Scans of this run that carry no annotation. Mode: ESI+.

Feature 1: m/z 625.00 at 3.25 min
#Product m/z,abundance
107.049,1.00
112.040,0.62
119.049,0.33
152.063,0.35
213.091,0.58
225.091,0.50
348.163,0.34
363.163,0.57
380.215,0.34
393.245,0.33

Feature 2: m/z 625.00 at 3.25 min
#Product m/z,abundance
107.050,1.00
112.039,0.32
119.050,0.28
152.062,0.29
213.091,0.49
225.091,0.43
348.163,0.28
363.163,0.46
380.215,0.31
393.247,0.27

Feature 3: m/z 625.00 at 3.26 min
#Product m/z,abundance
107.049,1.00
152.063,0.29
213.091,0.48
225.091,0.39
275.147,0.24
348.163,0.24
363.162,0.38
380.215,0.27
393.246,0.26
495.241,0.21

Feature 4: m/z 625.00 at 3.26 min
#Product m/z,abundance
107.049,1.00
152.062,0.28
165.069,0.23
213.091,0.47
225.091,0.38
275.147,0.22
348.162,0.22
363.162,0.33
380.215,0.21
393.246,0.20

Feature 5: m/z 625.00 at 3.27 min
#Product m/z,abundance
107.049,1.00
132.066,0.23
152.062,0.33
165.069,0.23
213.091,0.54
225.091,0.42
275.148,0.25
348.163,0.24
363.162,0.39
393.245,0.25

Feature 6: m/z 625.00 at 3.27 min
#Product m/z,abundance
107.049,1.00
132.066,0.35
152.063,0.44
165.069,0.37
204.981,0.29
213.091,0.77
225.092,0.50
348.163,0.31
363.163,0.54
393.246,0.34

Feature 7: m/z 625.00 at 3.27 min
#Product m/z,abundance
107.049,0.86
132.065,0.46
152.062,0.47
165.069,0.41
204.981,0.36
213.091,1.00
225.091,0.64
348.163,0.36
363.163,0.63
393.246,0.50

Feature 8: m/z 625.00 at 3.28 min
#Product m/z,abundance
107.049,0.61
132.066,0.50
152.063,0.48
165.069,0.38
204.982,0.37
213.091,1.00
225.091,0.66
348.163,0.43
363.162,0.69
393.246,0.79

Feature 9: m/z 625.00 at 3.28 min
#Product m/z,abundance
107.050,0.43
119.049,0.34
132.066,0.49
152.063,0.41
165.069,0.33
213.091,0.83
225.091,0.60
348.163,0.48
363.163,0.63
393.247,1.00

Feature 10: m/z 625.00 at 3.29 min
#Product m/z,abundance
107.049,0.30
119.049,0.33
132.066,0.44
152.063,0.35
204.981,0.28
213.091,0.72
225.091,0.55
348.163,0.59
363.162,0.60
393.247,1.00

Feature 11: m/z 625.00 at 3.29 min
#Product m/z,abundance
107.050,0.31
119.050,0.44
132.066,0.54
152.062,0.38
213.091,0.83
225.091,0.58
348.163,0.82
349.178,0.31
363.163,0.71
393.247,1.00

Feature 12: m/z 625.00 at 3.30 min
#Product m/z,abundance
107.050,0.38
119.049,0.50
132.066,0.64
152.063,0.45
213.091,1.00
225.092,0.62
348.163,0.85
349.181,0.47
363.163,0.93
393.247,0.81

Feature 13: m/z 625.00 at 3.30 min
#Product m/z,abundance
119.049,0.42
132.066,0.60
152.063,0.42
165.069,0.33
213.092,1.00
225.091,0.51
348.163,0.51
349.182,0.54
363.163,0.84
393.246,0.41

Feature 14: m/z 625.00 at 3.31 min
#Product m/z,abundance
107.049,0.32
119.049,0.37
132.066,0.61
152.063,0.41
165.069,0.31
213.091,1.00
225.091,0.45
348.163,0.29
349.183,0.66
363.163,0.84

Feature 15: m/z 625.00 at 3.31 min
#Product m/z,abundance
91.055,0.28
107.049,0.30
119.049,0.33
132.066,0.58
152.062,0.41
165.069,0.34
213.091,1.00
225.091,0.41
349.183,0.76
363.163,0.75

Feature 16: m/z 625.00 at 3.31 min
#Product m/z,abundance
91.054,0.22
107.049,0.26
119.049,0.28
132.066,0.51
152.062,0.38
165.069,0.34
213.091,1.00
225.091,0.29
349.183,0.83
363.162,0.60

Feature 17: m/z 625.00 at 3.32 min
#Product m/z,abundance
107.049,0.22
119.049,0.26
132.066,0.46
152.062,0.42
165.069,0.37
204.981,0.20
213.091,1.00
225.091,0.24
349.183,0.86
363.162,0.56

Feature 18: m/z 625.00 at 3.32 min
#Product m/z,abundance
107.050,0.20
119.049,0.23
132.066,0.39
152.062,0.41
165.069,0.37
204.982,0.19
213.091,1.00
225.092,0.21
349.184,0.90
363.163,0.56

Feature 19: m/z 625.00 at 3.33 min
#Product m/z,abundance
107.049,0.17
119.050,0.20
132.066,0.36
152.062,0.42
165.070,0.36
170.073,0.18
213.091,0.95
225.091,0.19
349.183,1.00
363.162,0.57

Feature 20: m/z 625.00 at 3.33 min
#Product m/z,abundance
107.049,0.16
119.049,0.15
132.065,0.29
152.062,0.35
165.070,0.31
170.072,0.15
213.091,0.76
349.183,1.00
350.187,0.15
363.162,0.46

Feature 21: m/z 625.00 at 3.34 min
#Product m/z,abundance
107.049,0.13
119.049,0.11
132.066,0.21
152.063,0.27
165.070,0.22
170.072,0.11
213.091,0.57
349.183,1.00
350.187,0.15
363.163,0.34

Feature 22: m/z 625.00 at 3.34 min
#Product m/z,abundance
107.050,0.11
132.065,0.15
152.063,0.21
165.070,0.17
167.085,0.08
170.072,0.09
213.091,0.39
349.183,1.00
350.187,0.15
363.163,0.22

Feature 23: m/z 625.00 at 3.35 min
#Product m/z,abundance
107.049,0.09
119.049,0.07
132.066,0.12
152.063,0.18
165.070,0.14
170.072,0.08
213.091,0.31
349.183,1.00
350.187,0.15
363.162,0.16

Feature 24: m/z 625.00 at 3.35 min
#Product m/z,abundance
107.049,0.07
132.066,0.10
152.062,0.15
165.070,0.13
167.085,0.06
170.072,0.06
213.091,0.27
349.183,1.00
350.187,0.15
363.163,0.12

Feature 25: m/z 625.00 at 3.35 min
#Product m/z,abundance
119.049,0.06
132.066,0.08
152.062,0.15
165.070,0.13
167.085,0.06
170.072,0.06
213.091,0.23
349.183,1.00
350.187,0.15
363.163,0.09

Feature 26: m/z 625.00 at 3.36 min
#Product m/z,abundance
119.049,0.05
132.066,0.08
152.062,0.15
165.070,0.12
167.085,0.06
170.073,0.07
213.091,0.23
349.183,1.00
350.187,0.15
363.163,0.09

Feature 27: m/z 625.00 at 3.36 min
#Product m/z,abundance
119.049,0.06
132.066,0.07
152.062,0.15
165.070,0.13
167.085,0.06
170.073,0.07
213.091,0.22
349.184,1.00
350.187,0.15
363.163,0.09

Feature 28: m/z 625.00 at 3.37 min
#Product m/z,abundance
91.055,0.06
132.066,0.07
152.062,0.17
165.070,0.14
167.085,0.07
170.073,0.07
213.091,0.24
349.183,1.00
350.187,0.15
363.162,0.10

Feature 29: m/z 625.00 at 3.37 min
#Product m/z,abundance
91.055,0.07
132.066,0.07
152.062,0.16
165.070,0.14
167.085,0.07
170.073,0.07
213.092,0.24
349.184,1.00
350.187,0.15
363.163,0.10

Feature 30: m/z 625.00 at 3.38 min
#Product m/z,abundance
91.054,0.08
119.049,0.08
132.066,0.07
152.062,0.16
165.070,0.13
170.073,0.07
213.091,0.24
349.184,1.00
350.187,0.15
363.163,0.08

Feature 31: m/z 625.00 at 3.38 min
#Product m/z,abundance
91.054,0.08
119.049,0.08
132.066,0.07
152.062,0.15
165.070,0.13
170.073,0.07
213.091,0.24
349.183,1.00
350.187,0.16
363.163,0.07

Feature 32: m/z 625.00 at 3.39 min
#Product m/z,abundance
91.054,0.07
119.049,0.08
132.065,0.08
152.062,0.14
165.070,0.12
170.073,0.06
213.091,0.24
349.183,1.00
350.187,0.16
363.163,0.07

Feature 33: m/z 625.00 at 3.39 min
#Product m/z,abundance
91.054,0.06
119.049,0.07
132.066,0.09
152.062,0.14
165.070,0.12
170.072,0.06
213.091,0.24
349.183,1.00
350.187,0.15
363.163,0.08

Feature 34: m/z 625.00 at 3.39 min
#Product m/z,abundance
119.049,0.07
132.066,0.09
152.062,0.15
165.070,0.12
167.085,0.06
170.072,0.07
213.091,0.24
349.184,1.00
350.187,0.16
363.163,0.10

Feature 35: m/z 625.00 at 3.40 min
#Product m/z,abundance
119.049,0.06
132.066,0.08
152.062,0.16
165.070,0.14
167.085,0.07
170.072,0.07
213.091,0.24
349.184,1.00
350.187,0.16
363.163,0.12

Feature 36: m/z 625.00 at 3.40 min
#Product m/z,abundance
132.066,0.07
152.062,0.20
157.065,0.07
165.070,0.18
167.085,0.09
170.073,0.10
213.091,0.28
349.184,1.00
350.188,0.12
363.163,0.10

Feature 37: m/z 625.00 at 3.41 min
#Product m/z,abundance
141.070,0.07
152.062,0.24
157.065,0.08
165.070,0.20
166.077,0.07
167.085,0.10
170.072,0.12
213.091,0.27
349.183,1.00
350.188,0.12

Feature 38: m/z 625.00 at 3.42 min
#Product m/z,abundance
132.066,0.05
141.070,0.05
152.062,0.16
157.065,0.05
165.070,0.14
167.085,0.07
170.072,0.08
213.091,0.19
349.183,1.00
350.188,0.12

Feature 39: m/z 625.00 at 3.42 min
#Product m/z,abundance
119.049,0.09
132.065,0.11
152.062,0.24
157.065,0.08
165.070,0.22
167.085,0.10
170.072,0.12
213.091,0.32
349.184,1.00
350.187,0.16

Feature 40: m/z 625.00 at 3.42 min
#Product m/z,abundance
119.049,0.13
132.066,0.20
152.062,0.26
157.065,0.09
165.070,0.23
167.085,0.11
170.073,0.13
213.091,0.39
349.183,1.00
350.187,0.15

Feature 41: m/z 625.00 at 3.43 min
#Product m/z,abundance
91.054,0.13
119.049,0.29
132.066,0.46
152.062,0.34
165.070,0.29
167.085,0.15
170.072,0.15
213.091,0.63
349.183,1.00
350.187,0.14

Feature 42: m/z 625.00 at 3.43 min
#Product m/z,abundance
91.054,0.21
107.049,0.20
119.049,0.54
132.066,0.91
152.062,0.40
165.070,0.34
167.085,0.17
213.091,1.00
344.150,0.19
349.183,0.78

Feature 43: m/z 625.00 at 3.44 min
#Product m/z,abundance
91.054,0.18
107.049,0.19
119.050,0.57
132.066,1.00
152.062,0.28
165.070,0.21
213.091,0.88
236.165,0.17
344.149,0.23
349.184,0.31

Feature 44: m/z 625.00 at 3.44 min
#Product m/z,abundance
91.054,0.18
107.049,0.17
119.049,0.54
132.066,1.00
152.062,0.20
165.070,0.17
213.091,0.83
236.164,0.14
344.149,0.24
394.231,0.17

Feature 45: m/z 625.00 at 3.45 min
#Product m/z,abundance
91.054,0.16
107.050,0.15
119.049,0.50
132.066,1.00
152.062,0.18
213.091,0.77
225.091,0.17
249.197,0.17
344.150,0.24
394.231,0.18

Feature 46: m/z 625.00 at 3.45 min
#Product m/z,abundance
91.054,0.15
107.049,0.14
119.049,0.47
132.066,1.00
152.062,0.16
213.091,0.74
225.092,0.21
249.197,0.17
344.149,0.23
394.231,0.16

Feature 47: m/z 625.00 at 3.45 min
#Product m/z,abundance
91.054,0.13
119.049,0.46
132.065,1.00
152.061,0.14
197.096,0.15
213.091,0.70
225.091,0.20
249.196,0.18
344.149,0.24
394.231,0.17

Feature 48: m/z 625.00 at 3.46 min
#Product m/z,abundance
91.054,0.12
107.050,0.13
119.049,0.43
132.066,1.00
152.062,0.13
213.091,0.66
225.092,0.16
249.196,0.18
344.149,0.22
394.230,0.16

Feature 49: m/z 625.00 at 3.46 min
#Product m/z,abundance
91.054,0.12
107.049,0.14
119.049,0.46
132.066,1.00
152.061,0.11
213.091,0.67
225.091,0.11
249.196,0.19
344.149,0.22
394.231,0.17

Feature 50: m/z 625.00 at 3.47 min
#Product m/z,abundance
91.054,0.14
107.049,0.16
119.049,0.53
132.066,1.00
152.062,0.09
213.091,0.63
249.196,0.18
344.149,0.23
362.160,0.11
394.230,0.16

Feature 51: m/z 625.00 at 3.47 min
#Product m/z,abundance
91.054,0.15
107.049,0.20
119.049,0.60
132.066,1.00
213.091,0.65
214.095,0.10
249.196,0.19
344.149,0.23
362.160,0.11
394.231,0.16

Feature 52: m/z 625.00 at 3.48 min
#Product m/z,abundance
91.054,0.14
107.049,0.19
119.049,0.59
132.066,1.00
136.076,0.10
213.091,0.64
249.196,0.19
344.149,0.23
362.160,0.10
394.231,0.17

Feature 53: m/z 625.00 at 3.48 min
#Product m/z,abundance
91.055,0.14
107.049,0.16
119.049,0.51
132.066,1.00
213.091,0.65
214.094,0.09
249.196,0.21
344.149,0.23
362.160,0.10
394.231,0.16

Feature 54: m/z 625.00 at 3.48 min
#Product m/z,abundance
91.054,0.12
107.050,0.13
119.049,0.41
132.066,1.00
152.062,0.11
213.091,0.66
249.196,0.24
344.150,0.23
362.160,0.10
394.231,0.20

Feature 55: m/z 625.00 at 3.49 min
#Product m/z,abundance
91.054,0.12
107.049,0.11
119.049,0.33
132.065,1.00
152.062,0.13
165.069,0.11
213.091,0.69
249.196,0.30
344.149,0.21
394.230,0.25

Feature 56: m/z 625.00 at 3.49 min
#Product m/z,abundance
119.049,0.29
132.066,1.00
152.062,0.16
165.070,0.12
213.091,0.73
249.196,0.38
344.149,0.23
362.160,0.11
394.231,0.35
407.188,0.12

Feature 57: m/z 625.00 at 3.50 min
#Product m/z,abundance
119.049,0.29
132.066,1.00
152.062,0.21
165.070,0.16
213.091,0.79
249.197,0.47
344.149,0.22
392.190,0.13
394.231,0.48
407.188,0.16

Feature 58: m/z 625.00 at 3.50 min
#Product m/z,abundance
119.049,0.33
132.066,1.00
152.062,0.26
165.070,0.22
213.091,0.85
249.196,0.53
344.149,0.22
392.189,0.16
394.231,0.56
407.188,0.21

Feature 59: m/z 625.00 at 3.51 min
#Product m/z,abundance
91.054,0.22
119.050,0.39
132.066,1.00
152.062,0.31
165.070,0.28
213.091,1.00
249.196,0.61
344.150,0.22
394.231,0.58
407.188,0.28

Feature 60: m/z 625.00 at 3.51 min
#Product m/z,abundance
91.054,0.21
119.050,0.44
132.066,0.80
152.062,0.36
165.070,0.32
213.091,1.00
249.196,0.61
392.189,0.23
394.231,0.54
407.189,0.31

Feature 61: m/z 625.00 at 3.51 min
#Product m/z,abundance
91.054,0.26
119.049,0.44
132.066,0.65
152.062,0.41
165.070,0.34
213.091,1.00
249.196,0.63
392.189,0.25
394.231,0.49
407.188,0.38

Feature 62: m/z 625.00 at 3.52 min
#Product m/z,abundance
91.054,0.27
119.050,0.48
132.066,0.48
152.062,0.41
165.070,0.39
213.091,1.00
249.196,0.64
392.189,0.26
394.230,0.47
407.188,0.41

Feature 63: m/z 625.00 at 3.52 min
#Product m/z,abundance
91.054,0.29
119.049,0.51
132.065,0.36
152.062,0.51
165.070,0.43
213.091,1.00
249.196,0.73
392.189,0.28
394.231,0.48
407.189,0.50

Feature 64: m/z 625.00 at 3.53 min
#Product m/z,abundance
91.054,0.32
119.050,0.55
132.066,0.26
152.062,0.51
165.070,0.47
213.091,1.00
249.197,0.85
392.189,0.29
394.231,0.50
407.189,0.55

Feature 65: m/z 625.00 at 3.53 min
#Product m/z,abundance
91.054,0.33
119.049,0.57
152.062,0.53
165.070,0.47
167.117,0.29
213.091,1.00
249.197,0.99
392.189,0.39
394.231,0.49
407.188,0.60

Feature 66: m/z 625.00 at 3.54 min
#Product m/z,abundance
91.054,0.31
119.049,0.59
152.062,0.50
165.070,0.43
167.118,0.28
213.091,0.92
249.196,1.00
392.189,0.49
394.230,0.40
407.188,0.60

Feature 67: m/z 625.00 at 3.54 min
#Product m/z,abundance
91.054,0.26
119.049,0.53
152.062,0.39
165.070,0.36
167.118,0.28
213.091,0.73
249.196,1.00
392.189,0.57
394.230,0.38
407.188,0.52

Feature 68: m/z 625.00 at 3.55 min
#Product m/z,abundance
119.049,0.47
152.062,0.33
165.070,0.28
167.117,0.29
213.091,0.55
249.196,1.00
392.189,0.52
393.202,0.20
394.230,0.38
407.188,0.44

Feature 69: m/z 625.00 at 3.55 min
#Product m/z,abundance
119.049,0.40
152.062,0.29
165.069,0.24
167.117,0.30
213.091,0.47
249.196,1.00
392.189,0.41
393.205,0.24
394.230,0.46
407.188,0.41

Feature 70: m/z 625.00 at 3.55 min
#Product m/z,abundance
119.050,0.36
152.062,0.26
165.070,0.23
167.117,0.29
213.091,0.47
249.196,1.00
392.189,0.28
393.208,0.33
394.229,0.58
407.188,0.46

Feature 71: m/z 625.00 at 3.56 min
#Product m/z,abundance
91.054,0.21
119.050,0.38
152.062,0.31
165.069,0.27
167.118,0.29
213.091,0.55
249.196,1.00
393.208,0.56
394.229,0.71
407.189,0.56

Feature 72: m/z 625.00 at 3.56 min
#Product m/z,abundance
91.054,0.25
119.050,0.44
152.062,0.41
165.070,0.35
167.118,0.29
213.091,0.70
249.196,0.99
393.209,1.00
394.228,0.76
407.189,0.77

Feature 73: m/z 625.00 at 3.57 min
#Product m/z,abundance
91.054,0.20
119.050,0.35
152.062,0.35
165.070,0.30
167.118,0.17
213.091,0.59
249.196,0.55
393.209,1.00
394.226,0.49
407.189,0.67

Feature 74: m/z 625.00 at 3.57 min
#Product m/z,abundance
91.054,0.21
119.050,0.33
152.062,0.36
165.070,0.31
170.073,0.18
213.091,0.58
249.197,0.36
393.210,1.00
394.222,0.32
407.189,0.59

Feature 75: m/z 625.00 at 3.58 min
#Product m/z,abundance
119.050,0.27
152.062,0.36
165.070,0.32
167.085,0.18
170.073,0.18
213.091,0.55
249.197,0.24
393.209,1.00
394.219,0.26
407.189,0.49

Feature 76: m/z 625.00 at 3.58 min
#Product m/z,abundance
119.050,0.21
152.062,0.31
165.070,0.28
167.085,0.16
170.072,0.16
213.091,0.48
249.196,0.18
393.209,1.00
394.218,0.24
407.188,0.36

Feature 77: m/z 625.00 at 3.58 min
#Product m/z,abundance
119.049,0.15
152.062,0.24
165.070,0.22
167.085,0.13
170.072,0.12
213.091,0.37
249.196,0.13
393.209,1.00
394.217,0.23
407.189,0.26

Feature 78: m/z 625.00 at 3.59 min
#Product m/z,abundance
119.049,0.10
152.062,0.16
165.070,0.15
167.085,0.08
170.073,0.08
213.091,0.27
249.196,0.11
393.209,1.00
394.219,0.24
407.188,0.19

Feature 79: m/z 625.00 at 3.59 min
#Product m/z,abundance
107.049,0.07
119.049,0.06
152.062,0.10
165.070,0.09
213.091,0.18
249.196,0.09
393.209,1.00
394.220,0.27
407.188,0.14
506.330,0.08

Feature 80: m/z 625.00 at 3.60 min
#Product m/z,abundance
107.049,0.11
152.062,0.06
165.070,0.05
213.091,0.11
249.196,0.08
393.209,1.00
394.219,0.27
407.189,0.11
409.183,0.04
506.331,0.08

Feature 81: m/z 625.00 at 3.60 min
#Product m/z,abundance
107.049,0.15
133.086,0.04
213.091,0.08
249.196,0.08
393.209,1.00
394.219,0.25
407.189,0.09
409.183,0.04
506.331,0.08

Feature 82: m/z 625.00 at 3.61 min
#Product m/z,abundance
107.049,0.19
213.091,0.06
249.197,0.09
393.209,1.00
394.217,0.23
407.189,0.08
409.182,0.04
506.331,0.06

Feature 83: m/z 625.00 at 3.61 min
#Product m/z,abundance
107.049,0.25
133.086,0.04
213.091,0.05
249.196,0.12
393.210,1.00
394.216,0.21
407.189,0.08
409.182,0.04
506.331,0.05

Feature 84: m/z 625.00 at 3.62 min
#Product m/z,abundance
107.049,0.28
133.086,0.04
167.118,0.05
213.091,0.05
249.196,0.16
393.209,1.00
394.215,0.20
407.188,0.08
409.183,0.04
506.330,0.06

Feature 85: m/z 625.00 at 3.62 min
#Product m/z,abundance
107.049,0.35
133.086,0.04
167.118,0.07
213.091,0.06
249.196,0.21
393.209,1.00
394.215,0.20
407.188,0.08
506.330,0.07

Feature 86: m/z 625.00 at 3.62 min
#Product m/z,abundance
77.039,0.04
107.049,0.40
167.118,0.08
213.091,0.07
249.196,0.24
393.209,1.00
394.215,0.20
407.188,0.07
409.183,0.04
506.331,0.07

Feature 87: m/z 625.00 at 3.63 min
#Product m/z,abundance
77.039,0.05
107.049,0.41
167.118,0.07
213.091,0.08
249.197,0.20
393.209,1.00
394.217,0.22
407.189,0.07
409.182,0.04
506.331,0.06

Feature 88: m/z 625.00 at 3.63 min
#Product m/z,abundance
77.039,0.05
107.049,0.39
133.086,0.04
213.091,0.07
249.196,0.13
393.209,1.00
394.215,0.18
407.188,0.07
409.182,0.05
506.331,0.04

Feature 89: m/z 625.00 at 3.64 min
#Product m/z,abundance
107.049,0.28
133.086,0.05
213.091,0.06
249.196,0.06
393.209,1.00
394.215,0.16
407.188,0.07
409.182,0.05

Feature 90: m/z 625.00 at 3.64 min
#Product m/z,abundance
107.049,0.18
133.086,0.05
213.091,0.05
393.209,1.00
394.215,0.14
407.188,0.06
409.183,0.05

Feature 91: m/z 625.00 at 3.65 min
#Product m/z,abundance
107.049,0.14
393.209,1.00
394.214,0.16
407.189,0.04
409.183,0.04

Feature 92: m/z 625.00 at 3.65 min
#Product m/z,abundance
107.049,0.13
213.091,0.04
393.209,1.00
394.213,0.14

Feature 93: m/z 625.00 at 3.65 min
#Product m/z,abundance
107.049,0.21
213.091,0.06
393.209,1.00
394.213,0.13

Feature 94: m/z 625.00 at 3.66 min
#Product m/z,abundance
77.039,0.08
107.049,0.70
108.053,0.05
152.062,0.07
165.070,0.06
213.091,0.17
230.118,0.05
362.240,0.07
393.209,1.00
394.213,0.17

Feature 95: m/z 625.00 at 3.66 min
#Product m/z,abundance
77.039,0.20
79.054,0.09
107.049,1.00
108.053,0.07
152.062,0.04
165.070,0.04
213.091,0.13
230.118,0.04
393.210,0.31
394.214,0.05

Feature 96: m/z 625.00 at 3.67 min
#Product m/z,abundance
77.039,0.12
79.054,0.05
107.049,1.00
108.053,0.07
152.062,0.07
165.069,0.05
213.091,0.17
230.117,0.05
362.241,0.04
393.209,0.17

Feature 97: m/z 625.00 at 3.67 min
#Product m/z,abundance
77.039,0.11
79.054,0.05
107.050,1.00
108.053,0.04
152.062,0.06
165.069,0.05
213.091,0.15
230.117,0.05
393.209,0.06

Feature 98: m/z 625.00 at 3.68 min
#Product m/z,abundance
77.039,0.20
79.054,0.09
107.049,1.00
108.053,0.07
152.062,0.04
213.091,0.12

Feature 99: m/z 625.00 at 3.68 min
#Product m/z,abundance
77.039,0.12
107.049,1.00
108.053,0.07
119.049,0.07
152.062,0.12
165.069,0.10
167.085,0.06
213.091,0.24
289.162,0.07
506.330,0.05

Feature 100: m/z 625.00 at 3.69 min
#Product m/z,abundance
77.039,0.11
107.049,1.00
119.049,0.11
132.065,0.09
152.062,0.23
165.069,0.20
167.085,0.10
213.091,0.42
289.162,0.14
506.330,0.10

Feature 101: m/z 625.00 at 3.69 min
#Product m/z,abundance
107.049,1.00
119.049,0.17
152.062,0.45
165.070,0.38
167.085,0.20
170.072,0.15
195.081,0.15
213.091,0.73
289.162,0.27
506.330,0.26

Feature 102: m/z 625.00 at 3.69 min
#Product m/z,abundance
107.049,0.91
129.069,0.21
132.065,0.22
152.062,0.59
165.070,0.52
167.085,0.27
195.080,0.21
213.091,1.00
289.163,0.40
506.331,0.52

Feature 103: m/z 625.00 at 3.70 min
#Product m/z,abundance
107.049,0.79
132.065,0.28
152.062,0.57
165.070,0.49
167.085,0.27
170.072,0.21
195.081,0.20
213.091,1.00
289.162,0.45
506.331,0.77

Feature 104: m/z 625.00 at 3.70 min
#Product m/z,abundance
107.049,0.88
112.112,0.19
132.065,0.37
152.062,0.51
165.069,0.45
167.084,0.24
213.091,1.00
289.162,0.50
506.330,0.94
507.333,0.25

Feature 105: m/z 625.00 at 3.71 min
#Product m/z,abundance
107.049,1.00
112.112,0.24
132.065,0.47
152.062,0.39
165.069,0.34
213.091,0.91
289.162,0.51
436.214,0.21
506.330,0.92
507.332,0.22

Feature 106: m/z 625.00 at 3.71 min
#Product m/z,abundance
107.049,1.00
112.112,0.28
132.065,0.55
152.062,0.24
165.069,0.20
213.091,0.70
289.162,0.46
436.215,0.24
477.229,0.22
506.330,0.68

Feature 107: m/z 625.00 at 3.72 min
#Product m/z,abundance
107.049,1.00
112.112,0.34
132.064,0.63
213.091,0.65
289.162,0.44
436.214,0.25
451.213,0.19
477.230,0.22
493.299,0.16
506.330,0.46

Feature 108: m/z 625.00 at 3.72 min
#Product m/z,abundance
107.049,1.00
112.112,0.42
132.065,0.75
213.091,0.66
289.162,0.50
436.215,0.28
451.213,0.26
477.230,0.26
506.329,0.35
539.188,0.23

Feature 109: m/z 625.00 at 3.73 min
#Product m/z,abundance
107.049,1.00
112.112,0.51
132.065,0.95
213.091,0.78
289.162,0.57
436.215,0.31
451.214,0.35
477.230,0.30
506.329,0.35
539.188,0.30

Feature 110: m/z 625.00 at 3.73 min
#Product m/z,abundance
107.049,0.90
112.112,0.44
132.065,1.00
213.091,0.79
249.196,0.34
289.162,0.51
436.215,0.34
451.215,0.40
506.329,0.45
539.188,0.33

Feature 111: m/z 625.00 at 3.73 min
#Product m/z,abundance
107.049,0.89
112.112,0.38
132.065,1.00
213.091,0.77
249.196,0.43
289.162,0.38
436.215,0.37
451.214,0.41
506.330,0.62
539.188,0.27

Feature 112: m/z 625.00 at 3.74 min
#Product m/z,abundance
107.049,0.98
112.112,0.28
132.064,1.00
213.091,0.71
249.196,0.44
289.162,0.28
436.215,0.35
451.215,0.46
477.230,0.24
506.330,0.70

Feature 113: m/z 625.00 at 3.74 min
#Product m/z,abundance
107.049,1.00
112.112,0.19
132.065,0.73
213.091,0.59
249.196,0.43
289.162,0.18
436.214,0.28
451.214,0.43
477.230,0.23
506.331,0.57

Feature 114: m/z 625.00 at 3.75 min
#Product m/z,abundance
107.049,1.00
132.055,0.23
132.065,0.45
138.091,0.15
213.091,0.41
249.196,0.34
436.214,0.20
451.214,0.34
477.230,0.19
506.329,0.28

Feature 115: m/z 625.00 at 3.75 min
#Product m/z,abundance
107.049,1.00
132.055,0.21
132.066,0.25
138.091,0.15
213.091,0.28
249.196,0.27
436.215,0.16
451.214,0.29
477.230,0.17
506.329,0.13

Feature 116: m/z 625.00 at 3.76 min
#Product m/z,abundance
77.039,0.10
107.049,1.00
132.056,0.13
132.065,0.26
138.091,0.15
213.091,0.25
249.196,0.26
436.214,0.17
451.214,0.29
477.230,0.18

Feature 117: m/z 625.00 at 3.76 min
#Product m/z,abundance
107.049,1.00
132.065,0.27
138.091,0.14
213.091,0.25
249.196,0.31
319.172,0.13
362.240,0.11
436.215,0.29
451.214,0.35
477.231,0.21

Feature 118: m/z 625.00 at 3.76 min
#Product m/z,abundance
107.049,1.00
132.065,0.30
213.091,0.28
249.196,0.44
319.173,0.17
362.241,0.26
436.215,0.56
437.225,0.17
451.214,0.49
477.230,0.24

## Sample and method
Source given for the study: cover crops
Preparation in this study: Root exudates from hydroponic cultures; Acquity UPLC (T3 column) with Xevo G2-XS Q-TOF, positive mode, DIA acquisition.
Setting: hydroponic
Material: root exudate
Method: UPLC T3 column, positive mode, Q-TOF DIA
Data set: CoverCrop RootExudates LCMS/MS DIA
